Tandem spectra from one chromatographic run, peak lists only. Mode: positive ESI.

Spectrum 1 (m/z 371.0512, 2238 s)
# mass/charge|intensity [%]
128.9741|5
147.0291|5
160.9302|3
194.9453|27
241.1153|6
259.1146|23
268.9056|4
294.9870|15
311.1110|12
328.9474|100
329.8766|3
352.9940|27
354.1278|5
355.0265|69

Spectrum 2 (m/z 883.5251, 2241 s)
# mass/charge|intensity [%]
337.2924|2
481.3214|2
503.1698|2
505.2350|2
597.4275|1
623.4875|60
624.5166|1
641.4132|2
697.5500|10
698.4979|100
722.5536|2
785.6509|1
798.7598|1
865.5140|6

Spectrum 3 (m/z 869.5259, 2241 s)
# mass/charge|intensity [%]
93.0692|2
107.0853|3
124.9989|4
129.0539|3
173.0173|3
184.0720|100
185.0757|12
293.2235|3
311.2335|6
385.2711|8
387.2870|15
483.2485|2
697.5112|5
869.5261|16

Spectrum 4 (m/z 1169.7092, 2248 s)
# mass/charge|intensity [%]
705.0563|9
716.6323|12
761.5619|11
823.4309|14
844.5806|17
858.5571|13
878.7229|100
883.7361|13
889.2931|13
987.5791|9
1085.5409|14
1095.7268|13
1142.2438|16
1151.5359|8

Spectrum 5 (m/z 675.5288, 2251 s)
# mass/charge|intensity [%]
104.1066|1
124.9990|2
184.0720|100
185.0756|28
186.0763|13

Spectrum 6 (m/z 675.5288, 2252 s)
# mass/charge|intensity [%]
184.0031|100
185.0086|33
185.9803|15
616.4141|3
657.4730|17

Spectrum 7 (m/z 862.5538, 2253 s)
# mass/charge|intensity [%]
184.0912|7
520.4972|38
538.5541|8
568.4175|9
655.6226|6
677.6495|20
679.4518|7
775.5786|6
788.6025|7
803.4957|48
819.4718|5
843.6991|5
844.6157|100
845.5946|11

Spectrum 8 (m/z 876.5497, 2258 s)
# mass/charge|intensity [%]
142.9469|3
176.0973|2
184.0719|57
185.0748|3
193.8340|2
198.8078|2
461.1980|5
485.1991|17
496.8024|2
509.1997|6
566.7374|2
572.2177|3
691.5328|3
789.4376|100

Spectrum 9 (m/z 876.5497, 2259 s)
# mass/charge|intensity [%]
286.9560|4
572.2135|7
577.6469|5
578.5682|2
596.3007|4
603.5754|3
691.6058|12
789.4557|100
790.5444|24
791.5571|2
813.4940|2
816.6161|4
817.4651|4
858.6016|11

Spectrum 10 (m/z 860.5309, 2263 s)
# mass/charge|intensity [%]
597.5634|10
599.6517|20
600.5262|92
647.6334|11
673.6508|34
674.5818|9
675.5558|100
676.3966|9
690.4895|8
773.6090|16
783.5552|8
801.6284|12
824.5725|32
842.6106|34

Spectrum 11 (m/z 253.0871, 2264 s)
# mass/charge|intensity [%]
138.0916|20
139.0796|4
151.1631|2
154.0530|3
169.1204|3
193.0531|5
194.1790|6
195.0849|9
196.1454|56
210.2111|4
211.0146|19
221.1902|2
235.1834|100
236.1982|35

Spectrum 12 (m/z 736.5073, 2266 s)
# mass/charge|intensity [%]
183.9762|100
184.9947|24
186.0324|13
476.3822|2
479.3714|3
482.4371|3
496.3387|3
497.3228|2
498.3528|5
577.5535|3
595.3695|6
600.7684|2
677.4457|3
718.4839|8

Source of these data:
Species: Mus musculus
Method: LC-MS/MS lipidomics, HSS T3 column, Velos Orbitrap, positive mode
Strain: C57BL/6J
Material: lung
Dataset: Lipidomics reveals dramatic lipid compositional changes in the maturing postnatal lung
